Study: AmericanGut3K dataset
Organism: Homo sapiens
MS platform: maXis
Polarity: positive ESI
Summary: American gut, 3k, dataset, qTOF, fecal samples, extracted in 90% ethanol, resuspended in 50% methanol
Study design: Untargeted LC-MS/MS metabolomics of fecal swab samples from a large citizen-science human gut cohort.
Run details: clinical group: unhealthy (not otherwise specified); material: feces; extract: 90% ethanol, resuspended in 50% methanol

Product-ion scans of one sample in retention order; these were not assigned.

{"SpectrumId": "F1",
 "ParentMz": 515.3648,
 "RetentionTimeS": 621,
 "Mz": [80.9463, 155.9623, 200.9574, 226.9469, 242.8577, 274.8292, 284.8299, 293.2463, 351.2309, 381.0203, 401.0143, 405.8305, 505.8149, 512.4194, 512.5195, 512.9969, 513.3446, 513.5153],
 "rel": [60, 100, 91, 58, 60, 60, 93, 49, 58, 74, 77, 70, 77, 54, 70, 54, 56, 74]}

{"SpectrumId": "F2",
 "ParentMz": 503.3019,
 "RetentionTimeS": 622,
 "Mz": [101.0683, 115.9928, 175.1373, 183.2161, 200.9482, 228.0894, 252.8814, 266.9774, 307.1474, 369.0321, 399.2284, 402.2080, 422.9740, 457.2612, 458.2771, 500.9894, 501.3427, 501.5153],
 "rel": [41, 37, 33, 58, 33, 23, 37, 27, 27, 33, 33, 37, 42, 100, 25, 25, 96, 26]}

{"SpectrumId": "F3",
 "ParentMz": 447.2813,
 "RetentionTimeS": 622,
 "Mz": [188.1051, 311.0030, 311.9240, 324.0022, 329.0034, 358.1819, 376.9409, 399.2317, 415.1585, 444.3150, 445.2411, 445.3088],
 "rel": [3, 4, 4, 3, 4, 5, 5, 10, 4, 9, 100, 8]}

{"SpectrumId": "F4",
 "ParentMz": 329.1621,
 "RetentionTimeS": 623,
 "Mz": [90.9768, 185.0666, 189.0106, 191.0060, 196.9610, 207.1258, 214.8773, 279.1242, 327.0110, 327.2075, 327.3796, 329.1606],
 "rel": [5, 8, 6, 11, 9, 5, 6, 5, 8, 7, 20, 100]}

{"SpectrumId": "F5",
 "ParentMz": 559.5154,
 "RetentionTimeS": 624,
 "Mz": [87.0448, 98.9195, 158.9662, 226.9551, 227.9533, 272.9930, 284.1170, 299.9991, 330.9522, 425.0216, 470.2986, 488.9983, 515.3217, 552.6393, 555.3944, 557.3736, 557.4524, 559.5204],
 "rel": [6, 2, 6, 2, 2, 2, 2, 4, 2, 2, 2, 2, 4, 2, 3, 4, 4, 100]}

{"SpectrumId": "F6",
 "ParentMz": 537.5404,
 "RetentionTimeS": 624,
 "Mz": [143.0347, 215.8923, 256.2605, 281.2925, 282.2792, 283.2842, 284.2852, 299.2999, 300.3060, 311.2762, 311.3044, 345.0056, 355.9941, 475.3093, 479.3393, 534.3090, 535.3170, 537.5368],
 "rel": [5, 5, 10, 9, 100, 10, 3, 6, 4, 3, 3, 4, 5, 3, 3, 6, 3, 21]}

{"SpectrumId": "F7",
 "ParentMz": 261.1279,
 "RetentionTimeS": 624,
 "Mz": [90.9777, 203.1743, 205.0442, 213.0074, 243.0588, 261.1293],
 "rel": [23, 7, 4, 4, 4, 100]}

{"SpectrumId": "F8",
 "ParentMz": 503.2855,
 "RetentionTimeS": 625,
 "Mz": [241.1065, 298.9645, 399.2217, 411.2722, 419.0768, 437.1988, 443.3392, 457.2809, 460.9828, 500.1559, 500.5161, 500.9541, 501.2628, 501.3407, 501.5345, 503.2829],
 "rel": [4, 3, 3, 4, 3, 4, 3, 4, 3, 5, 3, 3, 3, 5, 5, 100]}

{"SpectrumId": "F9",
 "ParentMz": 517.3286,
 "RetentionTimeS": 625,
 "Mz": [139.0720, 226.9524, 341.0163, 348.9435, 381.1831, 410.3159, 416.3519, 443.0068, 469.3147, 470.3121, 471.3276, 475.0954, 479.2808, 479.3355, 501.3218, 515.2158, 515.3547, 517.3349],
 "rel": [6, 5, 4, 6, 4, 5, 7, 5, 5, 4, 4, 6, 4, 12, 6, 5, 100, 25]}

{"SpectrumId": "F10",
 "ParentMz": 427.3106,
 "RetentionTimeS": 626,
 "Mz": [90.9726, 190.9586, 214.9922, 226.9557, 239.1540, 242.8430, 309.1614, 382.0529, 425.3363],
 "rel": [53, 42, 38, 44, 89, 40, 69, 53, 100]}

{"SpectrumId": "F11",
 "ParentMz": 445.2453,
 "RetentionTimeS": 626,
 "Mz": [107.9659, 148.9799, 207.0260, 213.0140, 226.9552, 327.8278, 333.0905, 341.1938, 344.1963, 394.9707, 399.2269, 400.2597, 442.9575, 443.2491, 443.2982, 443.3372, 445.2398],
 "rel": [5, 5, 7, 5, 3, 4, 5, 5, 7, 4, 15, 5, 5, 4, 43, 21, 100]}

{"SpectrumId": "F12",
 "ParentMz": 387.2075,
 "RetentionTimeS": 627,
 "Mz": [82.9410, 151.1498, 161.0134, 207.0357, 209.1448, 216.9256, 233.1118, 236.9310, 255.0505, 258.9494, 321.1362, 323.9318, 324.9822, 327.2051, 329.1862, 341.1924, 385.1989, 385.2585],
 "rel": [21, 34, 31, 40, 25, 48, 24, 44, 31, 39, 31, 25, 34, 29, 29, 100, 24, 95]}

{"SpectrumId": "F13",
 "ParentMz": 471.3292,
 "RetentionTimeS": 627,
 "Mz": [217.1096, 233.0656, 261.1618, 321.2414, 332.9687, 343.8673, 397.4886, 402.2254, 405.1866, 406.3446, 411.3472, 423.3348, 468.2569, 468.3739, 468.5461, 469.3088, 469.3696, 471.3284],
 "rel": [3, 4, 3, 4, 3, 3, 3, 7, 3, 3, 4, 4, 4, 3, 4, 4, 12, 100]}

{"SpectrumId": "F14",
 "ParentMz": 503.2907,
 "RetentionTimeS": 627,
 "Mz": [162.9993, 189.0827, 226.9417, 312.0815, 365.1553, 369.1997, 396.9473, 437.0348, 437.1885, 446.9750, 457.2859, 458.2641, 462.9982, 474.1974, 474.3162, 483.3480, 501.2957, 501.3685],
 "rel": [41, 27, 31, 37, 43, 30, 31, 26, 100, 30, 35, 24, 24, 27, 24, 23, 59, 36]}

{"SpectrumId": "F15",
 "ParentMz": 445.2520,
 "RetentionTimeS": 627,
 "Mz": [190.9005, 197.1170, 216.9219, 353.2216, 399.2390, 401.0072, 406.9327, 443.2461, 443.3048, 443.3253],
 "rel": [23, 29, 27, 23, 35, 22, 24, 31, 97, 100]}

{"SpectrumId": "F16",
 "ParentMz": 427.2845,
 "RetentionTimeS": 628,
 "Mz": [90.9746, 132.9822, 158.9618, 192.0330, 226.9494, 261.1101, 334.2903, 358.9557, 380.2963, 381.0084, 425.2352, 425.2815],
 "rel": [71, 57, 62, 45, 43, 45, 40, 50, 40, 40, 50, 100]}

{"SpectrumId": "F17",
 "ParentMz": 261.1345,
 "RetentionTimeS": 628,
 "Mz": [88.0747, 90.9632, 90.9780, 158.8905, 221.0886],
 "rel": [17, 27, 100, 39, 18]}

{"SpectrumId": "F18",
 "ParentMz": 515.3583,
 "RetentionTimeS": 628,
 "Mz": [115.0750, 124.1075, 171.1736, 231.0961, 283.2523, 283.2723, 285.1520, 317.1893, 370.2208, 392.9945, 446.9789, 450.9664, 451.8821, 473.2508, 512.3247, 513.3289, 513.5103, 515.3537],
 "rel": [4, 6, 6, 5, 5, 6, 6, 5, 4, 4, 8, 5, 6, 5, 6, 5, 6, 100]}

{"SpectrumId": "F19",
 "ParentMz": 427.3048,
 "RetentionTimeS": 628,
 "Mz": [158.9699, 384.9771, 387.2549, 425.4164, 427.3039],
 "rel": [8, 3, 4, 4, 100]}

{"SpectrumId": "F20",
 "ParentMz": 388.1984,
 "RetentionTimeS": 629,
 "Mz": [133.0842, 175.0794, 218.9196, 319.1318, 320.1564, 331.2310, 337.3809, 341.1854, 343.1986, 386.2423, 386.3012, 386.3636, 388.2000],
 "rel": [11, 17, 37, 10, 12, 14, 18, 33, 10, 16, 40, 11, 100]}

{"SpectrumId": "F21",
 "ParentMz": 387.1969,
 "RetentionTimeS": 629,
 "Mz": [80.9491, 184.8908, 198.0101, 235.0230, 295.1901, 339.3453, 339.6819, 340.3646, 340.8057, 341.1942, 342.2622, 385.2576, 385.3029, 387.1988],
 "rel": [13, 8, 6, 5, 8, 5, 5, 7, 5, 10, 4, 52, 6, 100]}

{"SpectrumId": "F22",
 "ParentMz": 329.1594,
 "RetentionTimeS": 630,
 "Mz": [90.9773, 158.9634, 190.8969, 208.1248, 310.2746, 327.1927, 327.3906, 329.1575],
 "rel": [12, 15, 5, 10, 11, 6, 10, 100]}
